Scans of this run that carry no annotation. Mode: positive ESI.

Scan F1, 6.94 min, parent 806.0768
```text
(117.0639, 100)
(175.1110, 99)
(233.1575, 69)
(186.1030, 49)
(207.9772, 22)
(215.1260, 21)
(184.0508, 20)
(291.2047, 17)
(545.3552, 15)
(80.9985, 12)
(122.0705, 12)
(427.3120, 12)
(273.1689, 12)
(447.2846, 12)
(234.1606, 11)
(597.4868, 10)
(115.0480, 10)
(371.2337, 10)
(595.4664, 9)
(255.1419, 9)
(176.1127, 9)
(803.4833, 9)
```

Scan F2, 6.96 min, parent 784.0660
```text
(117.0632, 100)
(184.0530, 85)
(175.1115, 83)
(186.1030, 51)
(233.1577, 44)
(215.1264, 26)
(291.2027, 25)
(595.4724, 25)
(599.5022, 16)
(157.0801, 15)
(596.4756, 14)
(244.1517, 14)
(273.1718, 12)
(784.0624, 12)
(80.9990, 11)
(603.5336, 11)
(487.3176, 10)
(99.0497, 10)
(389.2423, 10)
(429.2772, 10)
(234.1612, 9)
(313.1872, 9)
```

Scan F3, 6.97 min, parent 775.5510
```text
(117.0637, 100)
(175.1108, 75)
(233.1578, 54)
(184.0528, 41)
(291.2053, 23)
(186.1039, 23)
(595.4713, 19)
(661.4782, 17)
(759.4551, 16)
(215.1268, 16)
(176.1148, 14)
(157.0791, 13)
(429.2805, 13)
(313.1888, 12)
(115.0474, 11)
(389.2442, 10)
(157.1010, 10)
(487.3177, 10)
(772.5471, 9)
(427.3098, 9)
(662.4789, 8)
(773.5894, 8)
```

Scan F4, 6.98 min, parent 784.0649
```text
(117.0632, 100)
(175.1114, 97)
(186.1030, 55)
(184.0525, 54)
(233.1581, 54)
(291.2029, 27)
(215.1267, 26)
(244.1498, 16)
(157.0801, 13)
(595.4683, 12)
(313.1891, 11)
(115.0469, 11)
(487.3257, 11)
(234.1617, 11)
(331.2009, 10)
(599.5026, 10)
(596.4689, 10)
(176.1150, 10)
(784.0669, 10)
(132.0751, 9)
(427.3137, 9)
(679.4584, 9)
```

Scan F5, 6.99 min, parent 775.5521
```text
(117.0637, 100)
(175.1107, 75)
(184.0529, 60)
(233.1577, 48)
(661.4797, 38)
(186.1024, 28)
(80.9991, 19)
(759.4646, 18)
(389.2418, 17)
(291.2055, 15)
(115.0483, 14)
(595.4700, 13)
(773.5215, 12)
(215.1250, 12)
(157.0800, 12)
(589.4816, 11)
(313.1860, 11)
(773.4375, 11)
(487.3273, 10)
(176.1152, 10)
(447.2830, 10)
(772.0270, 10)
```

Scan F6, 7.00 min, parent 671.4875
```text
(671.4846, 100)
(669.4711, 30)
(393.2525, 27)
(394.2531, 7)
(319.2129, 6)
(335.2088, 5)
(353.2585, 5)
(575.5019, 4)
(427.3068, 4)
(337.2590, 3)
(333.1909, 3)
(279.2179, 2)
(209.0618, 2)
(261.2037, 2)
(633.5104, 2)
(243.1932, 2)
(391.2379, 2)
(669.9339, 2)
(336.2144, 2)
(211.0793, 2)
(395.2693, 2)
(375.2381, 2)
```

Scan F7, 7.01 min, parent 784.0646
```text
(184.0524, 100)
(117.0630, 71)
(175.1114, 64)
(186.1040, 36)
(233.1567, 36)
(215.1269, 30)
(291.2033, 22)
(599.5015, 14)
(784.0655, 14)
(596.4774, 13)
(595.4706, 13)
(781.5590, 11)
(244.1503, 11)
(157.0792, 11)
(176.1148, 10)
(389.2426, 10)
(371.2319, 9)
(207.9812, 8)
(118.0654, 8)
(782.1854, 8)
(487.3223, 8)
(597.4824, 7)
```

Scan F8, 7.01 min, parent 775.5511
```text
(184.0529, 100)
(175.1119, 42)
(117.0628, 42)
(661.4818, 28)
(233.1603, 24)
(186.1034, 21)
(756.5537, 21)
(589.4800, 16)
(595.4687, 16)
(759.4574, 16)
(772.5109, 12)
(773.4376, 12)
(359.2467, 12)
(662.4791, 11)
(637.4773, 11)
(757.5560, 11)
(291.2030, 10)
(773.5251, 10)
(447.2893, 9)
(773.5999, 9)
(760.4623, 8)
(639.5002, 8)
```

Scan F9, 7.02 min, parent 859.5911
```text
(859.5906, 100)
(184.0525, 22)
(117.0635, 8)
(175.1123, 8)
(233.1580, 5)
(186.1030, 4)
(599.5054, 3)
(857.6161, 3)
(215.1259, 3)
(856.5781, 2)
(80.9993, 2)
(857.1909, 2)
(157.0802, 2)
(856.6721, 2)
(597.4876, 2)
(857.7310, 1)
(283.0039, 1)
(291.2018, 1)
(857.4828, 1)
(857.5471, 1)
(292.2141, 1)
(487.3288, 1)
```

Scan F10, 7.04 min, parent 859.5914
```text
(859.5899, 100)
(184.0521, 20)
(117.0635, 13)
(175.1106, 8)
(186.1034, 7)
(233.1569, 6)
(856.6829, 5)
(857.6833, 3)
(215.1255, 3)
(244.1497, 3)
(856.5880, 3)
(157.0785, 2)
(599.5048, 2)
(185.0542, 2)
(857.6192, 2)
(487.3218, 2)
(600.5054, 2)
(739.4321, 2)
(857.1938, 2)
(857.5696, 2)
(291.2010, 1)
(857.0910, 1)
```

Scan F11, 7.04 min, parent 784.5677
```text
(184.0525, 100)
(117.0636, 21)
(599.5007, 17)
(175.1116, 15)
(186.1036, 10)
(782.5641, 9)
(603.5341, 7)
(596.4811, 7)
(233.1584, 7)
(600.5163, 6)
(185.0553, 6)
(781.5356, 6)
(782.5065, 6)
(207.9794, 6)
(132.0776, 5)
(597.4796, 5)
(157.0830, 5)
(679.4627, 5)
(640.4939, 4)
(563.3710, 4)
(781.1870, 4)
(601.5182, 3)
```

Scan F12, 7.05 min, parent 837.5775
```text
(837.5769, 100)
(184.0528, 11)
(117.0634, 9)
(175.1112, 9)
(233.1560, 6)
(186.1042, 6)
(215.1277, 3)
(157.0788, 3)
(673.5012, 2)
(835.0969, 2)
(335.2497, 2)
(291.2024, 2)
(835.5862, 2)
(389.2474, 2)
(244.1473, 2)
(146.9568, 1)
(778.5520, 1)
(834.6049, 1)
(487.3197, 1)
(491.3660, 1)
(674.5090, 1)
(371.2354, 1)
```

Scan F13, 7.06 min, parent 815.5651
```text
(815.5640, 100)
(184.0525, 9)
(175.1114, 6)
(117.0631, 5)
(750.5494, 4)
(233.1600, 3)
(186.1032, 3)
(813.5939, 2)
(215.1275, 2)
(291.2048, 1)
(302.1936, 1)
(813.0855, 1)
(176.1128, 1)
(673.4935, 1)
(751.5534, 1)
(447.2951, 1)
(234.1600, 1)
(429.2767, 1)
(185.0591, 1)
(80.9971, 1)
(371.2297, 1)
(273.1716, 1)
```

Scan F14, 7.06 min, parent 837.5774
```text
(837.5778, 100)
(117.0638, 8)
(184.0519, 7)
(175.1109, 6)
(233.1567, 5)
(186.1039, 4)
(215.1279, 3)
(291.2036, 2)
(157.0786, 2)
(750.5461, 2)
(244.1501, 2)
(255.1424, 2)
(331.1993, 1)
(335.2514, 1)
(835.5461, 1)
(835.5884, 1)
(389.2431, 1)
(313.1860, 1)
(118.0668, 1)
(671.4881, 1)
(371.2307, 1)
(487.3222, 1)
```

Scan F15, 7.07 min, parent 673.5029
```text
(671.4871, 100)
(673.5007, 38)
(391.2377, 15)
(393.2539, 7)
(670.4692, 5)
```

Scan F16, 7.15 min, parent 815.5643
```text
(815.5640, 100)
(117.0636, 4)
(175.1118, 4)
(233.1574, 2)
(186.1028, 2)
(184.0527, 2)
(750.5515, 2)
(291.2044, 1)
(215.1259, 1)
(751.5629, 1)
(813.0852, 1)
(157.0796, 1)
(813.5789, 1)
(313.1873, 1)
(244.1473, 1)
(80.9991, 1)
(389.2430, 1)
```

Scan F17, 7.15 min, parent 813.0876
```text
(117.0631, 100)
(175.1116, 99)
(233.1582, 67)
(184.0521, 62)
(186.1034, 54)
(750.5524, 43)
(215.1267, 41)
(751.5548, 36)
(291.2007, 35)
(813.0866, 23)
(157.0802, 22)
(273.1729, 22)
(244.1508, 21)
(810.5997, 17)
(313.1858, 17)
(80.9990, 14)
(389.2406, 13)
(207.9782, 12)
(99.0520, 12)
(603.4141, 11)
(371.2341, 11)
(752.5563, 11)
```

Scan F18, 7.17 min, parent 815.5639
```text
(815.5638, 100)
(117.0633, 4)
(186.1028, 4)
(175.1108, 3)
(184.0523, 2)
(233.1577, 2)
(750.5500, 1)
(215.1257, 1)
(244.1479, 1)
(291.2054, 1)
(157.0795, 1)
(751.5454, 1)
(812.5967, 1)
(813.5832, 1)
(115.0471, 1)
(273.1713, 1)
(99.0510, 1)
(813.0864, 1)
(563.3712, 1)
(80.9999, 1)
```

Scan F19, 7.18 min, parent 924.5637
```text
(326.0500, 100)
(924.5652, 37)
(290.0269, 37)
(206.0001, 14)
(308.0383, 13)
(719.4649, 12)
(621.4847, 11)
(327.0531, 10)
(599.5032, 8)
(888.5409, 7)
(720.4702, 6)
(228.0663, 6)
(622.4854, 6)
(163.9853, 5)
(762.5073, 5)
(889.5453, 4)
(291.0309, 3)
```

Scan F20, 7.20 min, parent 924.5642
```text
(326.0499, 100)
(924.5648, 42)
(290.0271, 36)
(308.0388, 16)
(206.0003, 13)
(621.4835, 13)
(719.4636, 13)
(327.0536, 9)
(599.5024, 8)
(163.9854, 6)
(888.5452, 6)
(622.4898, 5)
(228.0669, 5)
(762.5061, 5)
(291.0298, 4)
(720.4689, 4)
(600.5102, 4)
(889.5480, 4)
(120.9397, 3)
```

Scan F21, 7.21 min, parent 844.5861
```text
(844.5856, 100)
(184.0528, 10)
(117.0636, 7)
(175.1125, 6)
(186.1038, 4)
(233.1585, 3)
(842.6692, 2)
(842.1069, 2)
(842.6042, 2)
(215.1269, 2)
(429.2747, 2)
(244.1525, 1)
(291.2054, 1)
(841.6635, 1)
(273.1739, 1)
(841.5814, 1)
(118.0672, 1)
(545.3643, 1)
(157.0799, 1)
(81.0003, 1)
(197.0615, 1)
(176.1179, 1)
```

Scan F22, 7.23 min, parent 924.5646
```text
(326.0503, 100)
(924.5638, 39)
(290.0269, 33)
(308.0386, 14)
(719.4619, 13)
(621.4891, 11)
(206.0006, 10)
(327.0527, 10)
(888.5436, 8)
(599.5005, 6)
(163.9847, 6)
(622.4920, 5)
(762.5048, 4)
(720.4670, 4)
(889.5460, 4)
(228.0666, 3)
(600.5070, 3)
```

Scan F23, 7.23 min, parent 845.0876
```text
(845.0879, 100)
(175.1112, 5)
(117.0634, 5)
(184.0524, 5)
(233.1591, 3)
(843.5835, 2)
(215.1252, 2)
(186.1038, 2)
(842.6040, 2)
(291.2036, 1)
(244.1480, 1)
(842.1088, 1)
(273.1742, 1)
(255.1409, 1)
(185.0555, 1)
(157.0805, 1)
(545.3709, 1)
(371.2302, 1)
(234.1621, 1)
(157.1000, 1)
(99.0485, 1)
```

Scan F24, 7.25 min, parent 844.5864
```text
(844.5857, 100)
(117.0635, 5)
(186.1036, 5)
(175.1112, 5)
(233.1577, 4)
(184.0519, 3)
(215.1257, 2)
(842.6051, 2)
(291.2052, 1)
(842.1088, 1)
(157.0793, 1)
(244.1487, 1)
(429.2791, 1)
(389.2411, 1)
(487.3214, 1)
(118.0655, 1)
(234.1603, 1)
(302.1969, 1)
(80.9970, 1)
(115.0479, 1)
```

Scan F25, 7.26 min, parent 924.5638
```text
(326.0500, 100)
(924.5616, 46)
(290.0280, 34)
(308.0390, 16)
(205.9993, 13)
(719.4639, 11)
(621.4846, 10)
(599.4995, 10)
(163.9855, 9)
(327.0525, 8)
(888.5411, 8)
(845.0809, 6)
(622.4891, 6)
(228.0686, 6)
(760.4870, 5)
(844.5850, 5)
(762.5114, 5)
(720.4739, 5)
(600.5109, 5)
(889.5455, 4)
(328.0554, 4)
(291.0270, 4)
```

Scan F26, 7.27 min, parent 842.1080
```text
(117.0627, 100)
(175.1110, 88)
(186.1033, 65)
(233.1592, 59)
(184.0536, 58)
(291.2025, 38)
(215.1266, 37)
(782.4742, 25)
(842.1104, 22)
(157.0816, 21)
(244.1506, 17)
(80.9994, 16)
(487.3237, 13)
(234.1647, 12)
(389.2433, 11)
(545.3607, 10)
(783.4808, 10)
(313.1877, 9)
(429.2745, 9)
(115.0480, 9)
(371.2299, 9)
(598.4885, 9)
```

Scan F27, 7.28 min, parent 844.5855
```text
(844.5848, 100)
(117.0639, 4)
(175.1109, 4)
(186.1034, 3)
(233.1580, 3)
(184.0516, 2)
(215.1265, 2)
(244.1501, 1)
(842.6116, 1)
(291.2027, 1)
(842.1100, 1)
(782.4767, 1)
(176.1138, 1)
(389.2413, 1)
(783.4774, 1)
(273.1707, 1)
(313.1895, 1)
(157.0793, 1)
(234.1613, 1)
(597.4783, 1)
(429.2748, 1)
```

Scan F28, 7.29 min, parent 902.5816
```text
(599.5017, 100)
(600.5065, 41)
(601.5096, 11)
(220.0182, 7)
(263.2224, 6)
(304.0672, 5)
(188.0711, 5)
(818.5391, 5)
(866.5518, 4)
(286.0557, 3)
```

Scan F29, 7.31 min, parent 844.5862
```text
(844.5853, 100)
(117.0634, 5)
(175.1113, 4)
(186.1034, 3)
(233.1576, 3)
(184.0534, 3)
(782.4722, 2)
(783.4738, 2)
(215.1277, 1)
(291.2018, 1)
(842.6033, 1)
(244.1513, 1)
(842.1099, 1)
(80.9984, 1)
(597.4890, 1)
(598.4911, 1)
(389.2423, 1)
(429.2711, 1)
(157.0799, 1)
(313.1852, 1)
```

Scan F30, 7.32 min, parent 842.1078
```text
(117.0637, 100)
(184.0517, 77)
(175.1110, 75)
(233.1581, 67)
(782.4732, 57)
(186.1036, 46)
(215.1258, 37)
(783.4739, 37)
(597.4846, 26)
(291.2026, 25)
(157.0795, 23)
(244.1497, 20)
(598.4931, 17)
(842.1005, 14)
(118.0672, 14)
(313.1905, 12)
(429.2759, 12)
(115.0473, 11)
(389.2492, 11)
(80.9986, 10)
(840.4324, 10)
(447.2924, 9)
```

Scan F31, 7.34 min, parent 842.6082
```text
(117.0636, 100)
(184.0537, 92)
(782.4752, 84)
(233.1588, 64)
(186.1029, 48)
(175.1125, 42)
(597.4870, 35)
(783.4846, 35)
(215.1263, 22)
(598.4878, 17)
(99.0497, 14)
(840.6530, 14)
(234.1631, 12)
(842.6150, 12)
(291.2022, 12)
(840.4359, 10)
(839.5959, 10)
(389.2398, 10)
(447.2915, 10)
(587.5438, 10)
(157.0983, 9)
(545.3674, 9)
```

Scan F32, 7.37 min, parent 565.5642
```text
(282.2659, 100)
(310.2997, 87)
(299.2920, 25)
(283.2689, 22)
(327.3256, 22)
(311.3021, 21)
(309.3151, 18)
(281.2814, 17)
(565.5676, 8)
(328.3284, 8)
(300.2934, 6)
(563.3643, 3)
```

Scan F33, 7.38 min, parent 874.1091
```text
(874.1091, 100)
(117.0632, 7)
(175.1109, 7)
(573.4880, 6)
(233.1592, 4)
(244.1495, 4)
(215.1269, 3)
(872.5984, 3)
(186.1030, 3)
(871.1261, 2)
(80.9977, 2)
(291.1991, 2)
(872.1409, 2)
(574.4933, 1)
(157.0805, 1)
(118.0645, 1)
(871.6267, 1)
(599.5040, 1)
(587.5459, 1)
(234.1578, 1)
(575.5021, 1)
(844.5819, 1)
```

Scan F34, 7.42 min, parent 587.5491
```text
(587.5479, 100)
(175.1095, 1)
```

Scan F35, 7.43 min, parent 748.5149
```text
(748.5173, 100)
(184.0526, 6)
(157.0984, 5)
(604.5315, 5)
(746.5316, 4)
(745.5479, 4)
(745.4797, 3)
(215.1448, 3)
(117.0616, 2)
(469.3327, 2)
(589.4897, 2)
(746.8470, 2)
(653.5494, 2)
(663.3720, 1)
(81.0024, 1)
(602.5114, 1)
(175.1118, 1)
(277.2029, 1)
(746.6371, 1)
(305.2289, 1)
(437.1988, 1)
(603.5289, 1)
```

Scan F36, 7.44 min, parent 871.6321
```text
(175.1114, 100)
(117.0638, 92)
(186.1032, 64)
(233.1575, 52)
(871.6323, 34)
(291.2048, 29)
(244.1478, 25)
(215.1264, 25)
(157.0796, 18)
(313.1889, 15)
(487.3206, 12)
(545.3676, 11)
(234.1656, 11)
(389.2554, 9)
(273.1752, 9)
(115.0501, 9)
(99.0500, 8)
(429.2783, 8)
(573.4866, 7)
(371.2362, 7)
(869.6445, 7)
(603.3964, 7)
```

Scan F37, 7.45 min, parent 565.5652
```text
(282.2662, 100)
(310.2998, 80)
(311.3032, 23)
(309.3147, 18)
(327.3269, 18)
(299.2916, 18)
(283.2689, 17)
(281.2829, 14)
(565.5616, 11)
(328.3309, 6)
(563.3597, 5)
(284.2747, 4)
(105.0395, 3)
```

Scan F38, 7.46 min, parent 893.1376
```text
(175.1118, 100)
(117.0635, 95)
(233.1570, 74)
(186.1035, 66)
(291.2025, 20)
(215.1281, 20)
(157.0801, 20)
(115.0457, 16)
(273.1727, 16)
(313.1872, 14)
(331.2020, 11)
(603.5206, 9)
(389.2518, 9)
(545.3635, 9)
(118.0685, 9)
(723.5136, 8)
(447.2854, 8)
(80.9998, 8)
(371.2331, 8)
(234.1595, 8)
(244.1516, 8)
(487.3242, 7)
```

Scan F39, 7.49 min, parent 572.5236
```text
(282.2653, 100)
(554.5132, 46)
(264.2550, 39)
(300.2759, 37)
(555.5140, 24)
(283.2701, 19)
(265.2405, 16)
(536.5043, 14)
(252.2532, 9)
(317.1977, 9)
(301.2812, 8)
(270.2672, 8)
(537.5020, 7)
(123.0154, 5)
(518.4844, 5)
(272.2470, 5)
(556.5150, 4)
(83.0533, 3)
```

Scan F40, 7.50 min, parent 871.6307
```text
(175.1122, 100)
(117.0630, 77)
(186.1040, 75)
(233.1572, 61)
(871.6339, 43)
(215.1251, 37)
(157.0792, 37)
(291.2048, 24)
(244.1465, 22)
(389.2466, 17)
(115.0466, 17)
(273.1745, 16)
(868.6003, 16)
(573.4506, 11)
(81.0001, 11)
(869.7493, 10)
(603.4132, 10)
(795.5496, 9)
(292.2119, 9)
(594.5057, 8)
(661.4400, 8)
```

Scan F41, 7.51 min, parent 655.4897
```text
(655.4907, 100)
(594.5055, 13)
(319.2136, 12)
(373.2277, 12)
(653.7751, 11)
(341.2007, 10)
(653.4365, 10)
(374.2313, 5)
(595.5080, 5)
(375.2454, 5)
(320.2161, 4)
(95.0558, 3)
(342.1998, 3)
(197.0592, 3)
(623.4703, 3)
(653.3268, 2)
(337.2604, 2)
(176.0424, 2)
(338.2647, 2)
(621.4793, 2)
(145.0784, 2)
(248.9896, 2)
```

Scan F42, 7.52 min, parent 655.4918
```text
(655.4910, 100)
(373.2276, 25)
(319.2152, 20)
(341.1996, 16)
(653.7740, 14)
(653.4431, 10)
(337.2613, 6)
(123.0144, 5)
(594.5098, 5)
(375.2447, 5)
(320.2174, 5)
(176.0442, 4)
(374.2260, 4)
(342.2056, 4)
(357.2336, 3)
(595.5031, 3)
(237.0939, 3)
(323.1843, 2)
(321.2263, 2)
(652.7666, 2)
(105.0405, 2)
(153.1086, 2)
```

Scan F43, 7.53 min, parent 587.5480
```text
(587.5475, 100)
(585.2818, 3)
(585.4590, 2)
(211.0770, 2)
(123.0910, 2)
(123.0159, 2)
(164.0514, 2)
(365.0991, 2)
(585.3814, 1)
(235.0780, 1)
(154.0633, 1)
(223.0824, 1)
(331.1974, 1)
(117.0602, 1)
(467.3252, 1)
```

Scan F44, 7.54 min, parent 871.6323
```text
(117.0634, 100)
(186.1044, 98)
(233.1581, 74)
(175.1092, 73)
(215.1266, 67)
(184.0524, 64)
(157.0985, 57)
(871.6196, 57)
(719.4684, 54)
(273.1703, 44)
(869.5948, 43)
(81.0014, 42)
(867.6942, 36)
(505.3449, 35)
(867.5894, 34)
(237.0935, 33)
(255.0997, 31)
(563.3741, 31)
(868.6798, 30)
(311.1310, 30)
(804.5565, 29)
(499.2486, 28)
```

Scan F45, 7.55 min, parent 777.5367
```text
(777.5381, 100)
(184.0533, 14)
(157.0989, 6)
(206.1192, 3)
(597.4845, 2)
(775.5385, 2)
(774.5474, 2)
(99.0515, 2)
(233.1587, 2)
(215.1470, 2)
(775.6415, 2)
(598.4951, 1)
(117.0635, 1)
(775.0809, 1)
(264.1715, 1)
(295.1790, 1)
(774.4808, 1)
(639.4960, 1)
(341.1885, 1)
(739.4362, 1)
(775.4124, 1)
(313.1556, 1)
```

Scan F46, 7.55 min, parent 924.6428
```text
(924.6434, 100)
(117.0635, 16)
(233.1599, 13)
(175.1112, 13)
(186.1030, 9)
(326.0565, 8)
(215.1255, 6)
(760.5004, 5)
(244.1502, 4)
(619.4700, 4)
(115.0457, 4)
(157.0800, 3)
(782.4636, 3)
(921.7504, 3)
(371.2252, 3)
(291.2053, 3)
(922.6643, 3)
(922.1642, 3)
(321.2646, 2)
(761.5124, 2)
(349.2407, 2)
(176.1148, 2)
```

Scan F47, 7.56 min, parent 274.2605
```text
(274.2599, 100)
(256.2462, 20)
(191.0661, 8)
(230.1189, 7)
(257.2498, 7)
(218.0913, 6)
(106.0619, 6)
(100.0453, 6)
(102.0630, 5)
(212.2215, 5)
```

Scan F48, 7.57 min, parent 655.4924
```text
(655.4886, 100)
(319.2155, 17)
(653.4375, 16)
(653.7721, 12)
(341.1973, 10)
(375.2463, 9)
(373.2229, 8)
(653.1060, 7)
(209.0626, 6)
(320.2174, 6)
(652.7682, 6)
(123.0136, 6)
(653.5153, 6)
(197.0608, 5)
(653.3230, 5)
(282.2690, 5)
(237.0892, 5)
(437.1808, 5)
(162.0278, 5)
(281.1258, 5)
(191.0788, 4)
(299.3047, 4)
```

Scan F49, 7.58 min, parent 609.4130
```text
(609.4120, 100)
(565.5649, 5)
(299.2939, 4)
(310.3006, 3)
(175.1142, 3)
(282.2650, 2)
(186.1059, 2)
(117.0632, 2)
(327.3261, 2)
(607.3160, 2)
(281.2802, 2)
(371.2346, 2)
(381.1461, 2)
(309.3138, 2)
(606.4178, 1)
(277.2027, 1)
(80.9991, 1)
(438.2802, 1)
(215.1261, 1)
(607.2606, 1)
(313.1898, 1)
(505.3352, 1)
```

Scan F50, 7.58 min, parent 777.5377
```text
(777.5400, 100)
(184.0525, 23)
(157.0990, 8)
(597.4786, 4)
(99.0508, 4)
(215.1449, 3)
(598.4808, 3)
(775.5555, 3)
(774.6185, 3)
(775.4603, 3)
(774.5621, 2)
(206.1198, 2)
(775.6063, 2)
(80.9975, 2)
(639.4933, 2)
(635.4675, 2)
(662.4968, 2)
(357.2391, 2)
(616.4995, 1)
(371.2310, 1)
(573.4839, 1)
(757.5633, 1)
```

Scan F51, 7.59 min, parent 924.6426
```text
(924.6454, 100)
(117.0636, 28)
(233.1601, 27)
(175.1107, 24)
(760.4913, 16)
(186.1052, 14)
(215.1276, 14)
(291.2022, 10)
(157.0807, 9)
(487.3172, 6)
(244.1502, 5)
(326.0449, 5)
(922.7595, 5)
(921.7553, 5)
(115.0478, 4)
(302.1936, 4)
(429.2773, 4)
(255.1375, 4)
(545.3667, 4)
(635.4600, 4)
(97.0357, 4)
(761.5115, 3)
```

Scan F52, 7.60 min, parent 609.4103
```text
(609.4099, 100)
(175.1111, 4)
(327.3264, 3)
(565.5624, 3)
(282.2641, 3)
(389.2415, 3)
(117.0643, 3)
(186.1045, 2)
(310.3022, 2)
(123.0144, 2)
(313.1873, 2)
(554.3701, 2)
(435.3247, 1)
(99.0504, 1)
(607.3104, 1)
(293.1227, 1)
(606.4260, 1)
(566.5657, 1)
(299.3008, 1)
(351.2103, 1)
(438.2843, 1)
(604.4060, 1)
```

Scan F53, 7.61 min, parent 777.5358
```text
(777.5361, 100)
(184.0525, 56)
(597.4871, 10)
(635.4593, 5)
(636.4598, 5)
(598.4915, 4)
(185.0538, 4)
(775.5781, 4)
(206.1215, 4)
(157.1007, 3)
(774.6519, 3)
(215.1468, 3)
(775.4846, 3)
(595.4707, 2)
(176.0546, 2)
(663.4433, 2)
(295.1357, 2)
(429.2802, 2)
(233.1614, 2)
(326.7614, 2)
(757.4492, 2)
(637.4816, 2)
```

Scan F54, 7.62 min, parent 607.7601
```text
(117.0639, 100)
(175.1102, 95)
(233.1569, 54)
(186.1058, 53)
(605.4371, 52)
(176.1135, 49)
(604.7420, 43)
(565.5621, 42)
(310.2969, 39)
(299.2938, 39)
(447.2880, 38)
(157.0782, 38)
(409.2574, 36)
(309.3143, 35)
(327.3244, 33)
(605.0646, 33)
(605.4885, 31)
(605.2757, 30)
(604.4142, 27)
(389.2387, 26)
(604.4913, 26)
(429.2737, 26)
```

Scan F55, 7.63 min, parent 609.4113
```text
(609.4089, 100)
(117.0618, 4)
(175.1115, 4)
(299.2925, 3)
(186.1044, 2)
(607.3720, 2)
(565.5616, 2)
(310.2993, 2)
(327.3208, 2)
(233.1570, 2)
(389.2463, 2)
(329.1410, 1)
(331.2088, 1)
(566.5666, 1)
(281.2823, 1)
(607.4130, 1)
(291.2051, 1)
(380.2351, 1)
(181.0634, 1)
```

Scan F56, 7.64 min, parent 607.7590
```text
(175.1099, 100)
(117.0641, 77)
(310.2970, 54)
(605.4238, 52)
(565.5668, 51)
(299.2944, 47)
(282.2638, 45)
(327.3238, 38)
(233.1580, 36)
(605.3209, 34)
(331.1959, 31)
(309.3150, 28)
(371.2330, 27)
(604.4093, 27)
(605.3619, 27)
(215.1306, 27)
(390.2478, 26)
(429.2771, 26)
(283.2667, 25)
```

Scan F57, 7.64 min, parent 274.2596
```text
(274.2603, 100)
(256.2446, 23)
(88.0435, 8)
(70.0322, 8)
(102.0596, 7)
(230.1222, 6)
(151.0558, 5)
(257.2527, 5)
(106.0572, 5)
(233.1219, 5)
```

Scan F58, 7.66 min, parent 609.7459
```text
(609.7445, 100)
(117.0639, 5)
(233.1598, 3)
(175.1087, 3)
(209.0592, 3)
(565.5677, 2)
(282.2668, 2)
(181.0642, 2)
(327.3251, 2)
(299.2937, 2)
(389.2498, 2)
(607.4073, 2)
(607.3408, 1)
(193.0666, 1)
(309.3177, 1)
(186.1077, 1)
(310.2949, 1)
(313.1834, 1)
(291.2022, 1)
(237.0953, 1)
(277.2032, 1)
```

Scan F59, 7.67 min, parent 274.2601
```text
(274.2591, 100)
(106.0570, 18)
(256.2477, 18)
(88.0454, 12)
(70.0317, 10)
(254.2305, 9)
(230.2275, 5)
(105.0423, 5)
(175.1278, 4)
(230.1207, 4)
```

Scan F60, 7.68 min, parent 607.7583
```text
(565.5695, 100)
(605.4019, 81)
(117.0632, 74)
(380.2372, 61)
(605.4421, 57)
(161.9920, 54)
(605.4813, 50)
(310.2968, 42)
(175.1127, 42)
(176.0465, 41)
(583.3884, 40)
(282.2620, 39)
(233.1580, 38)
(80.9991, 34)
(186.1024, 34)
(299.2928, 34)
(604.4877, 34)
(605.3055, 33)
(157.0812, 33)
(566.5690, 31)
(389.2447, 31)
(137.0335, 29)
```

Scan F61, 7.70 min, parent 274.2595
```text
(274.2595, 100)
(256.2481, 19)
(88.0450, 8)
(102.0616, 8)
(254.2308, 7)
(230.2304, 7)
(117.0462, 7)
(106.0583, 6)
(272.2476, 5)
(148.0638, 5)
(100.0452, 5)
(257.2492, 5)
(272.1316, 5)
```

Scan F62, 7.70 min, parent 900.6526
```text
(326.0492, 100)
(175.1108, 72)
(117.0631, 60)
(599.5051, 38)
(290.0287, 37)
(215.1258, 36)
(291.2042, 31)
(737.4146, 29)
(186.1011, 28)
(900.6527, 26)
(308.0385, 25)
(389.2431, 25)
(157.0786, 22)
(505.3405, 21)
(600.5033, 20)
(233.1588, 20)
(115.0468, 18)
(601.5078, 17)
(897.6333, 17)
(603.4077, 16)
(738.5081, 15)
(597.4885, 15)
```

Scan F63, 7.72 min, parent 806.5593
```text
(806.5588, 100)
(157.1003, 8)
(804.5573, 8)
(146.9580, 5)
(745.4785, 4)
(759.3914, 4)
(184.0494, 3)
(803.6011, 2)
(767.4653, 2)
(206.1217, 2)
(215.1423, 2)
(99.0495, 2)
(763.4237, 2)
(802.5936, 2)
(803.5051, 2)
(80.9978, 1)
(803.6704, 1)
(622.4881, 1)
(803.4684, 1)
(804.0790, 1)
(451.2592, 1)
(437.1821, 1)
```

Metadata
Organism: Arrhenia epichysium
Mass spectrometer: impact HD
Extract: methanol
Material: mushroom fruiting body tissue
Setting: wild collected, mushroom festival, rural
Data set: Mount Pisgah Mushrooms 2019 Samples
